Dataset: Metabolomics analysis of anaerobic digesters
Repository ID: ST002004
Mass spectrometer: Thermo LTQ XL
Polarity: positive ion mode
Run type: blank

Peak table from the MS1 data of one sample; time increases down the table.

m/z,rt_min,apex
239.148,2.14,2.2e4
228.195,2.14,8.4e3
82.052,2.14,5.3e3
288.117,2.16,9.9e3
326.067,2.17,1.2e4
100.112,2.17,5.3e3
268.097,2.22,1.4e4
104.992,2.24,1.6e4
112.895,2.25,2.0e4
120.966,2.25,1.2e4
459.352,2.27,6.3e3
88.075,2.30,3.6e5
286.108,2.30,1.8e4
244.190,2.30,9.2e3
397.294,2.30,8.0e3
239.105,2.30,7.1e3
377.325,2.30,5.6e3
60.044,2.31,3.3e5
74.096,2.33,5.7e4
112.895,2.33,1.8e4
112.050,2.35,9.4e3
275.277,2.35,5.3e3
326.066,2.36,1.3e4
715.063,2.36,6.0e3
496.420,2.38,8.2e3
82.052,2.38,6.5e3
407.205,2.38,5.2e3
136.061,2.39,9.1e3
286.098,2.39,5.8e3
64.015,2.41,3.4e5
59.060,2.41,2.9e5
239.149,2.41,1.1e4
136.940,2.42,7.0e3
82.052,2.45,7.3e3
59.060,2.47,3.7e5
164.110,2.47,2.0e5
171.149,2.47,9.7e4
168.122,2.47,8.6e3
100.112,2.47,6.7e3
384.310,2.47,5.4e3
81.987,2.49,5.1e4
268.103,2.49,1.5e4
378.321,2.49,1.2e4
113.045,2.49,7.3e3
95.060,2.49,6.1e3
81.044,2.50,1.1e4
553.208,2.50,8.6e3
397.294,2.52,8.2e3
105.042,2.53,1.4e4
364.342,2.53,6.7e3
60.044,2.55,3.7e5
59.060,2.56,3.1e5
122.096,2.56,5.9e3
88.075,2.58,3.4e5
79.029,2.58,6.0e3
118.086,2.60,7.7e3
286.127,2.60,5.7e3
286.106,2.61,1.2e4
326.068,2.61,1.0e4
64.016,2.61,6.7e3
61.047,2.61,6.1e3
165.113,2.63,7.9e3
523.301,2.63,6.6e3
252.019,2.63,5.0e3
300.201,2.64,9.3e3
131.081,2.64,8.2e3
64.015,2.64,7.4e3
275.277,2.64,5.8e3
286.122,2.66,8.8e3
382.028,2.66,5.8e3
96.921,2.67,1.1e4
251.185,2.69,5.7e3
112.896,2.70,1.6e4
158.153,2.70,5.2e3
59.060,2.75,3.1e5
286.120,2.75,1.3e4
286.108,2.77,1.6e4
268.098,2.77,7.3e3
286.125,2.77,6.0e3
547.402,2.78,6.5e3
104.992,2.80,1.3e4
82.052,2.80,6.8e3
199.188,2.81,7.1e3
152.959,2.83,1.4e4
288.117,2.83,8.4e3
114.892,2.83,6.8e3
100.112,2.85,6.2e3
60.044,2.86,3.7e5
88.075,2.86,3.7e5
380.337,2.86,5.5e3
325.072,2.88,1.3e4
105.042,2.88,1.2e4
394.352,2.88,1.1e4
326.068,2.88,8.9e3
354.284,2.88,6.0e3
198.922,2.89,1.2e4
468.388,2.89,7.1e3
131.081,2.89,6.3e3
104.992,2.91,1.2e4
60.044,2.92,3.7e5
165.113,2.96,1.6e4
79.029,2.96,7.0e3
122.096,2.96,5.5e3
123.940,2.96,4.9e3
123.091,2.97,1.7e4
105.042,2.97,1.0e4
120.966,2.97,8.5e3
289.112,2.99,5.4e3
382.028,3.00,5.1e3
88.077,3.02,5.0e3
286.108,3.03,2.1e4
207.159,3.03,1.1e4
82.052,3.03,7.2e3
391.224,3.03,6.5e3
95.024,3.03,6.1e3
384.310,3.03,5.0e3
88.076,3.05,8.6e3
165.113,3.05,7.9e3
711.070,3.05,5.4e3
79.991,3.07,5.5e3
368.028,3.08,1.1e4
553.207,3.08,8.4e3
194.854,3.08,6.0e3
325.072,3.10,1.2e4
172.152,3.10,8.1e3
96.921,3.11,7.4e3
523.302,3.11,6.2e3
100.112,3.13,7.7e3
364.091,3.13,7.0e3
435.250,3.13,6.0e3
64.015,3.14,3.7e5
397.295,3.14,7.0e3
350.326,3.16,8.0e3
60.044,3.18,3.5e5
59.060,3.18,3.3e5
171.149,3.18,9.2e4
120.966,3.18,1.0e4
288.117,3.18,8.9e3
415.324,3.18,8.5e3
60.044,3.19,3.6e5
96.921,3.21,1.0e4
136.940,3.21,5.4e3
570.456,3.22,6.0e3
88.075,3.26,3.6e5
59.060,3.26,3.3e5
286.121,3.26,1.2e4
326.067,3.26,9.9e3
80.993,3.26,8.9e3
325.068,3.26,8.1e3
547.402,3.26,6.1e3
193.143,3.27,9.7e3
105.042,3.29,1.2e4
79.991,3.29,9.0e3
356.352,3.30,1.1e4
268.096,3.30,9.4e3
83.060,3.32,2.9e4
113.046,3.32,7.9e3
60.044,3.38,3.3e5
286.107,3.38,1.6e4
79.990,3.38,1.1e4
286.098,3.38,5.0e3
459.350,3.40,9.7e3
64.015,3.46,3.4e5
60.044,3.49,3.7e5
325.071,3.49,1.1e4
143.081,3.49,9.0e3
79.992,3.49,5.5e3
96.921,3.51,6.7e3
82.052,3.51,5.4e3
113.045,3.52,1.1e4
104.992,3.52,8.2e3
136.939,3.52,6.0e3
268.097,3.55,1.2e4
286.122,3.55,1.0e4
235.190,3.55,5.5e3
64.015,3.57,3.6e5
715.063,3.57,5.6e3
81.044,3.60,8.3e3
397.295,3.60,5.0e3
60.044,3.62,3.6e5
74.096,3.62,5.5e4
286.106,3.63,1.2e4
166.974,3.65,1.2e4
165.113,3.65,8.9e3
59.060,3.67,3.0e5
105.042,3.67,1.3e4
408.367,3.67,7.9e3
547.402,3.67,6.0e3
111.066,3.68,5.3e4
112.895,3.68,1.3e4
325.072,3.68,1.3e4
81.987,3.70,3.8e4
286.120,3.70,1.3e4
64.015,3.71,3.6e5
60.044,3.71,3.5e5
540.445,3.71,6.1e3
83.060,3.74,2.5e4
288.117,3.74,8.0e3
96.921,3.74,7.9e3
168.933,3.76,7.1e3
286.124,3.78,7.0e3
105.042,3.81,1.4e4
112.050,3.81,1.0e4
89.079,3.82,8.3e3
286.127,3.82,5.5e3
79.029,3.84,6.2e3
479.276,3.84,5.3e3
286.108,3.85,1.4e4
82.052,3.85,5.9e3
59.060,3.87,3.2e5
165.113,3.87,1.2e4
269.100,3.87,5.7e3
452.394,3.89,9.3e3
275.277,3.89,6.1e3
59.060,3.90,2.7e5
81.044,3.92,7.4e3
111.066,3.93,5.2e4
124.086,3.93,1.3e4
59.060,3.96,2.8e5
172.133,3.98,9.2e3
64.015,4.00,2.7e5
326.067,4.01,9.1e3
289.113,4.01,5.0e3
101.071,4.03,6.7e4
112.050,4.03,9.2e3
64.015,4.04,3.6e5
59.060,4.06,2.6e5
553.208,4.09,5.3e3
210.992,4.09,5.3e3
59.060,4.11,3.0e5
101.070,4.11,6.1e4
112.895,4.11,1.2e4
81.044,4.11,9.6e3
113.045,4.12,8.8e3
165.113,4.12,8.5e3
199.188,4.12,7.7e3
354.284,4.12,6.1e3
166.106,4.12,5.7e3
59.060,4.15,3.0e5
547.402,4.15,5.6e3
364.341,4.17,6.1e3
711.070,4.17,6.0e3
206.024,4.17,5.4e3
152.959,4.19,1.2e4
104.992,4.19,1.1e4
120.966,4.19,8.5e3
288.116,4.20,7.4e3
226.180,4.28,1.1e4
80.993,4.28,7.5e3
60.063,4.28,6.0e3
289.113,4.28,6.0e3
165.113,4.28,5.9e3
244.190,4.30,3.2e4
105.042,4.30,1.2e4
168.068,4.30,6.1e3
325.069,4.31,8.6e3
129.076,4.31,6.5e3
316.320,4.31,5.0e3
325.072,4.33,1.4e4
207.159,4.33,1.2e4
131.081,4.33,1.2e4
288.117,4.33,7.8e3
113.045,4.33,7.8e3
60.044,4.34,3.6e5
479.276,4.36,5.1e3
59.060,4.38,3.4e5
165.113,4.39,8.7e3
96.921,4.39,7.4e3
286.127,4.42,6.0e3
81.987,4.44,4.2e4
118.086,4.45,1.1e4
80.993,4.45,9.9e3
82.052,4.45,6.6e3
143.081,4.45,6.0e3
59.060,4.49,3.2e5
268.097,4.49,1.5e4
424.363,4.49,9.5e3
166.106,4.49,5.3e3
194.854,4.49,5.0e3
95.060,4.50,6.4e3
286.128,4.50,5.2e3
325.072,4.52,1.3e4
286.108,4.55,1.6e4
112.050,4.55,9.9e3
523.301,4.55,5.5e3
380.337,4.56,5.3e3
61.047,4.56,5.1e3
286.122,4.59,8.7e3
136.940,4.63,7.6e3
60.044,4.64,3.5e5
164.110,4.66,1.8e5
166.974,4.66,1.2e4
303.308,4.66,6.2e3
152.959,4.67,1.5e4
104.992,4.67,8.6e3
377.326,4.67,5.5e3
482.404,4.69,1.6e4
228.195,4.69,8.2e3
89.034,4.70,5.3e3
120.966,4.72,7.3e3
114.091,4.74,1.4e4
364.342,4.77,5.0e3
164.110,4.78,2.2e5
171.149,4.78,9.1e4
368.028,4.78,1.0e4
713.067,4.80,8.8e3
252.019,4.80,8.5e3
145.096,4.80,6.5e3
194.706,4.80,6.4e3
269.100,4.80,6.4e3
556.440,4.80,6.2e3
286.136,4.80,5.6e3
114.091,4.81,1.8e4
399.999,4.86,5.9e3
82.052,4.88,5.6e3
286.120,4.89,2.4e4
286.107,4.89,1.8e4
286.105,4.89,1.4e4
288.117,4.89,9.3e3
286.097,4.89,5.2e3
526.429,4.91,1.3e4
512.414,4.91,1.1e4
496.419,4.91,9.6e3
100.112,4.91,7.9e3
711.070,4.91,6.5e3
286.126,4.91,6.1e3
384.310,4.91,5.2e3
397.295,4.92,7.4e3
88.075,4.95,3.6e5
81.044,4.95,6.4e3
463.301,4.95,5.3e3
59.060,4.97,3.4e5
105.042,4.99,1.4e4
391.284,4.99,1.2e4
166.097,4.99,7.1e3
60.044,5.00,3.5e5
81.044,5.00,8.2e3
377.326,5.00,6.0e3
163.132,5.00,5.1e3
286.128,5.02,5.8e3
540.445,5.02,5.7e3
325.072,5.03,1.8e4
288.117,5.03,1.4e4
145.097,5.03,5.5e3
88.075,5.05,3.6e5
60.044,5.05,3.6e5
101.070,5.05,6.9e4
96.921,5.05,1.3e4
104.992,5.06,1.0e4
165.113,5.08,1.0e4
95.024,5.08,5.6e3
113.046,5.08,4.9e3
65.019,5.09,1.0e4
79.988,5.09,1.0e4
459.352,5.09,7.1e3
286.108,5.13,1.8e4
325.072,5.16,1.4e4
268.097,5.16,1.4e4
289.113,5.16,8.0e3
182.948,5.19,1.9e4
168.933,5.19,1.2e4
371.298,5.19,1.1e4
391.224,5.19,1.1e4
415.324,5.19,9.8e3
210.079,5.20,7.8e3
164.110,5.22,3.1e5
207.159,5.22,1.1e4
131.081,5.22,1.1e4
56.049,5.22,6.0e3
105.042,5.23,2.2e4
104.992,5.28,2.1e4
397.294,5.28,1.1e4
370.295,5.30,3.9e4
286.122,5.30,1.5e4
96.921,5.30,1.2e4
227.127,5.30,6.9e3
286.098,5.31,6.7e3
634.451,5.31,5.7e3
144.981,5.33,2.9e4
199.188,5.33,6.5e3
288.253,5.33,5.3e3
165.113,5.34,1.7e4
356.352,5.34,7.1e3
114.893,5.36,7.5e3
239.106,5.37,6.4e3
547.402,5.37,6.2e3
325.072,5.39,2.2e4
136.061,5.39,1.1e4
88.075,5.40,3.6e5
268.096,5.40,2.1e4
114.091,5.40,2.0e4
151.096,5.40,1.6e4
269.100,5.40,7.8e3
122.096,5.40,6.4e3
104.992,5.42,1.4e4
570.456,5.42,9.4e3
82.052,5.42,5.4e3
101.071,5.44,9.4e4
267.171,5.44,9.1e3
286.130,5.44,7.4e3
